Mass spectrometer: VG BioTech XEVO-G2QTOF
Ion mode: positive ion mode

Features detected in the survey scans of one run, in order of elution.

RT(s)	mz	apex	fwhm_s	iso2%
638	149.022	2.0e2	2	-
638	182.967	1.6e2	1	-
638	101.067	1.3e2	2	-
638	158.963	1.2e2	2	-
639	267.268	2.4e2	3	-
639	110.021	2.5e2	2	-
639	286.906	2.1e2	2	-
639	85.076	2.4e2	5	-
639	171.148	1.7e2	4	-
639	153.134	1.7e2	2	-
639	149.935	1.3e2	7	-
640	101.072	1.8e2	3	-
640	174.957	1.4e2	5	-
640	354.412	1.4e2	1	-
640	256.917	1.9e2	1	-
640	224.991	1.6e2	2	-
640	131.533	4.4e2	4	-
640	182.962	3.9e2	3	-
640	165.984	1.4e2	1	-
641	188.960	2.6e2	6	-
641	143.957	1.5e2	2	-
641	114.018	1.4e2	2	-
641	140.996	2.5e2	5	-
641	178.990	1.7e2	4	-
642	158.963	1.2e2	3	-
642	255.211	1.2e2	3	-
642	190.954	2.1e2	8	-
643	109.521	1.3e2	4	-
644	112.518	3.8e2	4	-
644	195.994	1.9e2	3	-
644	256.915	1.8e2	3	-
644	163.040	1.2e2	2	-
644	180.004	1.5e2	3	-
644	158.984	1.4e2	4	-
644	92.502	1.3e2	1	-
645	286.913	1.6e2	2	-
645	99.512	1.6e2	5	-
645	182.965	1.6e2	2	-
645	115.961	1.2e2	2	-
645	284.910	3.9e2	10	-
645	132.532	1.8e2	1	-
645	254.151	1.4e2	2	-
645	188.955	1.9e2	2	-
646	156.989	1.9e2	6	-
646	281.246	2.2e2	3	-
646	265.252	1.5e2	2	-
647	190.959	3.4e2	2	-
647	113.015	1.9e2	1	-
647	161.979	1.5e2	2	-
647	284.907	3.1e2	1	-
647	149.928	1.9e2	2	-
647	284.264	1.4e2	2	-
647	131.534	3.1e2	1	-
647	284.274	1.7e2	2	-
648	255.228	2.5e2	3	-
648	149.932	2.0e2	1	-
648	149.024	1.4e2	1	-
648	255.237	2.6e2	1	-
649	284.261	1.6e2	2	-
649	468.393	1.5e2	1	-
649	112.521	1.2e2	3	-
649	526.416	1.5e2	3	-
649	407.336	1.7e2	1	-
649	227.204	1.6e2	2	-
649	424.367	1.2e2	2	-
650	173.132	2.3e2	6	-
650	510.434	1.2e2	2	-
650	149.927	2.2e2	1	-
650	452.396	2.1e2	3	-
651	171.151	2.7e2	3	-
651	614.472	1.7e2	2	-
651	85.078	1.6e2	3	-
651	468.393	1.4e2	2	-
651	634.453	1.7e2	3	-
651	110.019	1.4e2	3	-
651	301.208	1.3e2	5	-
651	111.523	2.2e2	2	-
651	284.913	1.6e2	7	-
651	173.135	1.3e2	3	-
651	239.237	1.2e2	5	-
651	494.560	1.2e2	2	-
652	263.236	4.5e2	6	-
652	487.295	3.1e2	3	-
652	245.226	2.7e2	4	-
652	263.248	1.6e2	5	-
652	199.166	1.3e2	3	-
652	286.905	1.3e2	4	-
652	123.113	1.2e2	5	-
652	182.963	2.9e2	3	-
652	227.199	2.9e2	5	-
652	391.292	1.6e2	6	-
654	153.128	4.5e2	4	-
654	297.240	4.5e2	12	-
654	373.256	2.7e2	4	-
654	554.452	2.5e2	2	-
654	253.217	2.5e2	4	-
654	547.344	2.3e2	10	-
654	251.049	1.6e2	5	-
654	279.232	4.3e2	6	-
654	297.249	2.7e2	6	-
654	509.403	2.6e2	4	-
654	411.212	2.0e2	7	-
654	834.603	1.6e2	5	-
654	102.093	1.5e2	3	-
654	363.319	1.4e2	4	-
654	255.207	1.3e2	7	-
655	658.503	4.3e2	11	-
655	466.406	3.3e2	4	-
655	265.254	3.0e2	6	-
655	591.389	2.9e2	16	-
655	527.431	2.7e2	8	-
655	767.496	2.5e2	5	-
655	465.390	2.2e2	4	-
655	137.132	2.0e2	8	-
655	927.239	1.8e2	13	-
655	483.414	1.7e2	4	-
655	411.222	1.5e2	5	-
655	182.958	1.4e2	2	-
655	392.289	1.2e2	9	-
655	702.536	4.3e2	7	-
655	465.371	2.9e2	7	-
655	223.062	2.2e2	4	-
655	373.267	1.9e2	2	-
655	510.438	1.9e2	3	-
655	235.203	1.7e2	6	-
655	522.603	1.6e2	3	-
655	503.347	1.6e2	4	-
655	730.568	1.3e2	8	-
655	309.220	1.2e2	4	-
656	223.989	2.8e2	10	-
656	153.135	2.4e2	7	-
656	124.086	2.2e2	6	-
656	504.328	2.0e2	6	-
656	571.353	1.9e2	3	-
656	285.271	1.7e2	6	-
656	527.448	1.5e2	6	-
656	169.086	1.3e2	8	-
656	333.302	3.9e2	9	-
656	295.230	3.3e2	9	-
656	658.520	3.3e2	8	-
656	394.356	2.7e2	8	-
656	158.152	2.4e2	3	-
656	615.478	2.1e2	6	-
656	371.253	1.5e2	4	-
656	597.446	1.4e2	7	-
656	556.442	1.3e2	5	-
656	129.055	1.3e2	5	-
656	253.222	1.2e2	5	-
657	352.314	4.2e2	4	-
657	466.416	3.3e2	5	-
657	102.130	3.2e2	6	-
657	178.947	2.1e2	3	-
657	109.099	2.0e2	13	-
657	111.117	1.8e2	7	-
657	597.462	1.6e2	9	-
657	187.130	1.6e2	8	-
657	123.118	1.3e2	7	-
657	95.086	1.3e2	12	-
657	99.080	1.3e2	7	-
658	355.067	3.6e2	3	-
658	483.404	3.2e2	9	-
658	394.348	2.8e2	3	-
658	482.390	2.7e2	7	-
658	790.588	2.4e2	4	-
658	591.396	2.2e2	8	-
658	239.149	1.4e2	6	-
658	153.129	4.0e2	7	-
658	415.278	3.8e2	9	-
658	438.388	3.8e2	6	-
658	279.236	3.7e2	8	-
658	249.257	3.3e2	5	-
658	282.253	2.8e2	10	-
658	235.135	2.8e2	11	-
658	279.095	2.7e2	8	-
658	466.398	2.7e2	5	-
658	163.039	2.2e2	8	-
658	102.074	2.0e2	5	-
658	241.221	1.8e2	6	-
658	136.023	1.8e2	11	-
658	251.187	1.7e2	5	-
658	102.092	1.6e2	6	-
658	443.337	1.5e2	5	-
658	158.158	1.4e2	10	-
659	333.298	3.7e2	15	-
659	715.188	3.7e2	5	-
659	391.277	3.4e2	7	-
659	503.335	3.3e2	12	-
659	504.338	2.5e2	8	-
659	136.020	2.4e2	22	-
659	293.209	2.3e2	8	-
659	100.075	2.1e2	8	-
659	512.415	1.8e2	8	-
659	309.229	1.8e2	12	-
659	97.101	1.5e2	14	-
659	659.508	1.5e2	6	-
659	723.466	1.3e2	14	-
660	354.412	4.4e2	10	-
660	242.285	2.4e2	5	-
660	151.097	2.3e2	11	-
660	179.066	2.2e2	8	-
